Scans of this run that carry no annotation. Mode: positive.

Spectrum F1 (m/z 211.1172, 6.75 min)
86.087, 20
98.048, 7
129.963, 2
136.087, 1
137.092, 3
138.111, 4
154.060, 2
155.138, 4
157.989, 3
183.111, 2
183.120, 3
185.150, 2
194.090, 2
208.082, 3
211.118, 100

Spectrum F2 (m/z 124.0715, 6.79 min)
83.049, 3
101.936, 8
107.048, 4
124.073, 100

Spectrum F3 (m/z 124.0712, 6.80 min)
79.046, 5
107.047, 5
122.008, 4
124.072, 100

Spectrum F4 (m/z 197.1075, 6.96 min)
81.058, 4
98.050, 10
110.921, 5
124.059, 3
124.099, 7
145.915, 5
147.076, 6
154.061, 9
156.076, 5
166.051, 4
169.114, 3
178.105, 5
197.108, 100

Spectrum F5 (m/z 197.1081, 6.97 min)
85.053, 3
98.048, 13
121.077, 3
124.098, 2
125.100, 6
125.951, 2
131.938, 4
150.944, 2
154.054, 7
154.078, 2
154.955, 4
169.105, 3
170.117, 2
173.955, 3
197.108, 100

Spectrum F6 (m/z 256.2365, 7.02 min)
115.951, 6
171.960, 8
189.959, 7
195.093, 6
201.118, 8
210.859, 5
212.848, 3
216.081, 8
218.097, 5
224.218, 8
230.837, 8
233.874, 6
234.888, 8
235.856, 4
256.237, 100

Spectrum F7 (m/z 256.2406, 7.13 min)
83.079, 6
84.046, 7
92.946, 6
101.102, 5
112.101, 5
115.954, 4
130.058, 5
144.088, 4
144.965, 5
148.942, 4
181.138, 6
215.869, 12
218.867, 6
219.196, 6
233.879, 8
235.870, 6
238.169, 4
256.240, 100

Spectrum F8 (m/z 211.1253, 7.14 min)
86.089, 22
87.090, 4
98.056, 12
110.052, 3
125.104, 2
126.067, 5
138.114, 2
149.058, 2
152.936, 3
153.051, 3
154.059, 3
154.073, 2
165.097, 3
183.122, 4
185.141, 2
194.058, 3
209.114, 2
211.126, 100

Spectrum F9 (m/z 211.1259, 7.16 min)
83.053, 3
86.091, 15
98.051, 2
110.067, 4
114.082, 2
127.072, 3
138.115, 4
140.021, 2
154.051, 1
154.951, 2
169.029, 2
183.131, 13
211.125, 100

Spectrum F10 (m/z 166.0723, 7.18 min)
84.951, 4
94.065, 6
115.957, 7
120.071, 100
121.074, 26
124.075, 7
139.109, 13
149.047, 7
149.075, 6
152.076, 7

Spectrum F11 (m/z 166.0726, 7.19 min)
98.064, 4
103.047, 6
107.023, 5
107.041, 6
120.070, 100
121.075, 5
121.094, 4
124.075, 7
125.072, 6
125.978, 5
126.041, 7
139.047, 5
139.107, 5

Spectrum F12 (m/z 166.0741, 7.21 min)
82.063, 11
87.060, 11
103.045, 18
120.049, 5
120.071, 100
121.067, 12
124.077, 21
125.049, 7
128.027, 8
131.083, 6
139.118, 11

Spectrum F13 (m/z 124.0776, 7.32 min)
93.939, 3
96.047, 3
106.065, 3
115.955, 2
117.959, 2
120.946, 3
122.075, 4
124.078, 100

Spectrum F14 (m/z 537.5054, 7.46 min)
281.280, 32
282.265, 100
283.267, 14
284.269, 4
299.286, 55
299.324, 4
300.293, 13
327.337, 2
363.162, 2
535.277, 2
537.506, 36

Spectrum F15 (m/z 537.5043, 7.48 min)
271.262, 3
281.281, 38
282.263, 100
283.265, 23
299.290, 56
299.326, 4
300.294, 10
537.506, 48

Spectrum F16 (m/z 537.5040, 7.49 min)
281.278, 19
282.263, 100
283.264, 13
284.269, 3
299.287, 32
300.292, 8
537.505, 24

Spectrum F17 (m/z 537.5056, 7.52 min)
85.094, 2
281.280, 33
282.264, 100
283.268, 24
284.274, 3
299.289, 43
300.289, 11
310.305, 2
520.496, 3
537.505, 28

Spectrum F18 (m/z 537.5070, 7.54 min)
281.281, 19
282.264, 100
283.268, 16
299.290, 33
300.288, 3
310.292, 4
519.493, 2
537.505, 30

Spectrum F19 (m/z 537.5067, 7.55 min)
281.281, 34
282.264, 100
283.267, 11
299.290, 53
300.293, 8
301.290, 3
519.514, 2
537.507, 45

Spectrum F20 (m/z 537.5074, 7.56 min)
281.281, 34
282.265, 100
283.268, 9
299.290, 58
300.293, 13
519.493, 3
537.508, 40

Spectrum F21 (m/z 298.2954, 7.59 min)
115.959, 5
116.931, 4
153.089, 7
184.874, 4
192.864, 4
211.136, 4
227.868, 5
228.219, 8
233.888, 12
235.056, 4
235.890, 4
239.199, 6
239.224, 5
240.075, 5
257.232, 4
262.856, 4
296.285, 11
298.297, 100

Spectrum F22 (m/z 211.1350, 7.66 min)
86.093, 17
99.058, 3
119.079, 3
138.116, 2
151.051, 2
154.061, 2
155.150, 4
167.136, 3
168.078, 3
168.098, 2
179.089, 2
183.145, 2
184.141, 3
185.158, 2
192.082, 2
205.109, 2
211.136, 100

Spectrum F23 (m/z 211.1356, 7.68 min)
86.093, 38
98.058, 8
105.028, 5
112.024, 3
114.087, 12
123.092, 4
126.073, 4
138.122, 5
151.068, 6
152.083, 5
154.071, 4
155.148, 8
170.106, 8
177.048, 4
183.142, 14
184.145, 9
195.102, 5
211.135, 100

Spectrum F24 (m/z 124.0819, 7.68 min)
80.046, 9
107.063, 4
124.081, 100

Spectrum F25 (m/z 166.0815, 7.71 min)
84.078, 8
84.960, 10
106.056, 7
107.057, 9
119.886, 5
120.076, 100
121.079, 35
121.952, 8
123.081, 5
124.083, 22
125.093, 12
166.079, 38

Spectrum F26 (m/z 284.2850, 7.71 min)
74.939, 6
83.083, 7
84.078, 13
115.046, 6
148.963, 6
168.029, 5
176.102, 11
192.865, 9
196.139, 6
200.976, 7
206.164, 7
230.871, 7
232.862, 5
233.896, 13
241.174, 5
261.893, 6
282.262, 5
284.285, 100

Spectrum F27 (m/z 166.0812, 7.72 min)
80.052, 7
84.053, 7
97.016, 11
120.076, 100
121.076, 7
122.079, 5
124.081, 17
124.128, 10
125.110, 12
126.065, 6
137.103, 7
139.118, 31
148.081, 5
150.090, 7
151.061, 6
166.077, 35

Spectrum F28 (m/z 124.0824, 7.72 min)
83.059, 7
102.940, 3
107.040, 4
115.956, 3
116.956, 5
124.083, 100

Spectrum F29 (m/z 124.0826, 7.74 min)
83.059, 12
107.064, 6
116.971, 3
124.083, 100

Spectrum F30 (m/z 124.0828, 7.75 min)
83.057, 6
84.041, 3
107.057, 3
124.082, 100

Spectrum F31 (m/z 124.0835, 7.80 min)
83.059, 5
85.027, 2
106.074, 2
115.959, 5
121.028, 1
124.083, 100

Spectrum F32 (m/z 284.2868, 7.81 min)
83.083, 3
84.079, 6
93.069, 3
97.098, 7
99.100, 4
100.075, 2
109.071, 3
117.077, 3
119.087, 3
193.112, 3
203.849, 3
215.857, 3
215.878, 3
220.890, 3
261.895, 10
263.885, 4
268.033, 3
284.288, 100

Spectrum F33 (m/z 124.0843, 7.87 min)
81.995, 4
84.058, 2
95.047, 1
115.962, 1
124.084, 100

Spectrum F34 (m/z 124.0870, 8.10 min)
80.050, 2
83.058, 3
107.062, 2
124.089, 100

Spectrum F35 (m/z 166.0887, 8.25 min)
120.057, 12
120.079, 100
122.080, 8
125.084, 19
126.836, 5
147.043, 9
148.085, 11
149.077, 14
166.092, 54

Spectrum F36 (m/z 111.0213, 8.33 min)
79.000, 38
79.998, 22
84.002, 14
88.005, 100
89.002, 14
97.009, 46
98.009, 8
100.016, 26
101.080, 4
106.014, 12

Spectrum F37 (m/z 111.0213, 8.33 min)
79.001, 38
79.998, 10
83.996, 9
84.995, 6
88.005, 57
88.040, 8
88.998, 25
91.990, 8
97.009, 100
98.007, 15
100.016, 7
101.023, 9
101.946, 7
106.016, 24
111.023, 9

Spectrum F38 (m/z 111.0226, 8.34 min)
79.000, 34
84.945, 5
88.005, 100
89.003, 17
91.991, 4
93.001, 17
93.046, 4
95.030, 8
97.014, 36
97.999, 24
98.997, 5
100.011, 15

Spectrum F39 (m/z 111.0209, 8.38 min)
79.000, 48
83.002, 10
83.991, 6
88.005, 100
89.003, 11
89.998, 9
93.002, 22
93.044, 5
97.012, 61
98.006, 10
105.991, 11
106.015, 9
107.013, 8

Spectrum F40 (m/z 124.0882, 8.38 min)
82.053, 1
83.060, 2
84.042, 1
107.061, 1
115.971, 1
124.088, 100

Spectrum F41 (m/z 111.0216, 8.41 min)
79.000, 43
79.998, 17
83.997, 10
84.082, 7
88.004, 77
89.005, 25
92.999, 4
94.867, 11
97.010, 100
98.008, 17
100.014, 7
100.997, 15
106.016, 17

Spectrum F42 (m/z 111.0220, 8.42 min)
79.003, 21
83.997, 20
84.875, 6
88.006, 100
89.003, 41
92.048, 7
92.872, 9
93.004, 19
97.010, 55
98.003, 28
98.998, 10
100.994, 11

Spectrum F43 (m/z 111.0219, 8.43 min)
79.000, 89
83.051, 7
84.001, 10
88.006, 100
89.004, 17
97.008, 10
97.023, 9
98.015, 9
106.017, 17

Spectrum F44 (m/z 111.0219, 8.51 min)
79.000, 50
83.998, 43
84.040, 8
84.997, 14
85.941, 9
88.006, 100
89.004, 11
89.019, 10
93.002, 12
97.011, 23
97.886, 6
98.004, 19
98.999, 10
100.011, 13
101.010, 12

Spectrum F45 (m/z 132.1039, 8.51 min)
86.096, 100
109.960, 10
110.087, 7
115.968, 12
124.965, 16
128.963, 13

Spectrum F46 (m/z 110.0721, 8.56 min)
88.006, 34
89.005, 10
97.010, 21
100.012, 38
105.993, 11
106.018, 8
110.072, 100

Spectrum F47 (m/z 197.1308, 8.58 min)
93.070, 7
98.063, 5
100.076, 12
109.064, 6
120.085, 6
123.094, 8
126.073, 5
136.086, 6
139.107, 6
141.094, 7
155.078, 5
170.137, 9
197.133, 100

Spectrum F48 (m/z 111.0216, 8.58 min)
79.003, 23
83.998, 13
84.996, 11
88.005, 100
89.005, 20
97.011, 36
98.003, 40
101.014, 8
106.017, 15
111.024, 11

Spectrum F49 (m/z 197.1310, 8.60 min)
98.059, 4
100.077, 6
120.081, 20
123.082, 4
138.113, 6
139.082, 6
147.118, 5
151.078, 6
154.075, 11
155.076, 5
155.139, 4
156.098, 5
156.177, 6
169.145, 11
178.078, 4
181.130, 4
182.972, 4
197.132, 100

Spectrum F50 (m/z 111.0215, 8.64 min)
79.001, 38
83.999, 10
88.006, 100
91.008, 7
93.003, 13
97.009, 73
97.996, 22

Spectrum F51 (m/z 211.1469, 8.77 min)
86.097, 17
87.101, 3
96.048, 2
98.061, 5
110.068, 3
138.130, 3
150.130, 3
151.090, 2
154.075, 6
155.973, 3
165.057, 2
167.084, 3
183.155, 7
188.066, 1
192.115, 2
193.092, 4
194.123, 3
211.146, 100

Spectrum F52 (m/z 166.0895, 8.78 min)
83.063, 3
93.069, 4
120.082, 100
121.066, 4
121.087, 10
122.070, 3
122.083, 3
124.088, 30
125.081, 4
127.053, 3
131.049, 3
135.096, 3
139.073, 3
139.117, 4
145.081, 3
148.086, 3
149.071, 5
166.090, 28

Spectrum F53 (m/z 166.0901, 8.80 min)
83.061, 3
103.055, 3
107.052, 4
120.082, 100
121.086, 3
122.066, 3
123.100, 4
124.088, 15
125.085, 9
131.052, 3
139.123, 3
148.082, 3
149.066, 4

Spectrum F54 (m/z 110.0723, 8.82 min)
78.999, 37
88.005, 22
91.990, 10
93.002, 10
96.010, 14
97.015, 17
100.014, 21
106.014, 19
110.070, 100

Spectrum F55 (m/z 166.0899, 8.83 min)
80.051, 9
83.059, 10
103.058, 8
109.082, 9
120.084, 100
121.088, 19
124.088, 41
125.078, 6
148.088, 15
149.065, 11
166.093, 54

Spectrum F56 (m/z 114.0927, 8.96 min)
86.059, 9
90.002, 10
92.947, 13
95.062, 11
100.007, 7
114.091, 100

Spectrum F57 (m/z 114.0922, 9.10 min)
87.047, 6
90.999, 20
94.999, 7
96.042, 5
114.093, 100

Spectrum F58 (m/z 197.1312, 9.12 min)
98.058, 4
113.071, 4
120.086, 8
121.083, 4
124.114, 12
125.083, 5
130.089, 4
141.063, 5
154.071, 7
154.097, 5
163.091, 4
168.100, 5
169.135, 14
171.150, 5
183.126, 3
197.129, 100

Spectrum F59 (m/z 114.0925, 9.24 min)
80.993, 9
85.997, 14
87.053, 8
91.001, 8
91.960, 6
114.094, 100

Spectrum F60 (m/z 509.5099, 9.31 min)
225.235, 4
226.217, 10
244.246, 3
253.267, 31
254.251, 100
255.255, 13
271.278, 49
272.284, 10
281.300, 26
282.283, 86
283.284, 15
284.289, 5
299.310, 50
300.321, 12
310.318, 8
311.319, 4
491.499, 5
509.512, 47

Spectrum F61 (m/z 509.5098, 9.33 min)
225.234, 8
226.223, 13
243.246, 8
253.267, 18
254.251, 100
255.256, 7
271.281, 29
272.279, 5
281.303, 13
282.282, 65
283.286, 11
299.309, 28
300.311, 5
309.328, 6
310.312, 12
311.318, 5
328.360, 4
509.508, 47

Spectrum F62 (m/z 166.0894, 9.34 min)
103.056, 2
107.050, 3
120.082, 100
121.084, 6
124.088, 11
125.085, 4
126.075, 2
131.047, 5
138.076, 2
148.089, 3
149.057, 7
166.089, 37

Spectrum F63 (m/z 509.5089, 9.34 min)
181.087, 15
226.222, 56
227.232, 13
230.172, 10
243.241, 21
253.268, 27
254.252, 100
255.253, 26
271.281, 20
281.292, 23
282.281, 94
283.285, 13
299.313, 44
309.330, 14
310.314, 43
311.324, 12
327.350, 21
507.343, 11

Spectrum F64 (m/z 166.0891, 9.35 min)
79.053, 4
93.071, 3
103.052, 5
107.055, 3
120.082, 100
121.087, 11
124.088, 12
125.087, 8
131.049, 12
148.086, 4
149.075, 4
150.118, 2

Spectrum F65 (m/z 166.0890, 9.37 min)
83.079, 2
103.056, 5
107.055, 2
120.082, 100
121.085, 4
124.089, 8
125.083, 5
131.052, 2
139.124, 3
166.089, 26

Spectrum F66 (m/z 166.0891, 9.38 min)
82.032, 2
83.060, 2
120.081, 100
121.086, 10
123.092, 5
124.087, 14
125.083, 4
131.055, 4
139.124, 4
148.089, 5
149.073, 3
166.091, 27

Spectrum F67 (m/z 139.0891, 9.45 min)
79.020, 11
84.054, 11
96.034, 13
100.004, 14
139.088, 100

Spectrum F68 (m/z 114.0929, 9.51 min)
80.919, 14
91.002, 15
93.962, 5
102.938, 9
114.091, 100

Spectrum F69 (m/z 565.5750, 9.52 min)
190.900, 2
217.130, 2
281.299, 20
282.282, 89
283.286, 18
299.310, 30
299.351, 2
300.312, 9
309.331, 26
310.186, 2
310.314, 100
311.318, 9
312.328, 3
327.341, 39
328.319, 3
328.344, 10
565.571, 69

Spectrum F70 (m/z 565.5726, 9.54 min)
281.299, 29
282.283, 96
283.286, 14
299.310, 57
300.313, 13
309.330, 30
310.314, 96
311.317, 21
312.317, 4
327.341, 51
328.340, 9
329.353, 2
547.553, 3
563.289, 2
565.574, 100

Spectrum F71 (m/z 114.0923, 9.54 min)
80.996, 17
114.092, 100

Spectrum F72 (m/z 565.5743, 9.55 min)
281.298, 26
282.283, 95
283.287, 21
284.291, 4
299.310, 64
300.312, 12
309.330, 38
310.314, 85
311.315, 16
312.324, 2
327.342, 61
328.342, 11
547.561, 4
565.572, 100

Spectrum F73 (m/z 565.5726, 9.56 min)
281.298, 29
282.283, 96
283.286, 18
299.310, 55
300.313, 9
309.330, 28
310.315, 86
311.317, 18
312.324, 3
327.341, 54
328.345, 9
565.573, 100

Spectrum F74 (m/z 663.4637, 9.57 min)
251.049, 15
307.117, 7
327.079, 41
328.085, 7
383.146, 40
384.152, 9
439.207, 88
440.208, 22
441.214, 8
495.274, 50
496.270, 20
497.277, 6
551.332, 41
552.342, 16
607.397, 100
608.400, 36
609.409, 6
663.460, 98

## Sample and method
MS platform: maXis
Sample: method: C18 reverse phase, positive ESI, maXis Impact HD; run type: blank
Data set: HMP cultures full set
Tags: bacteria, cultures, gut
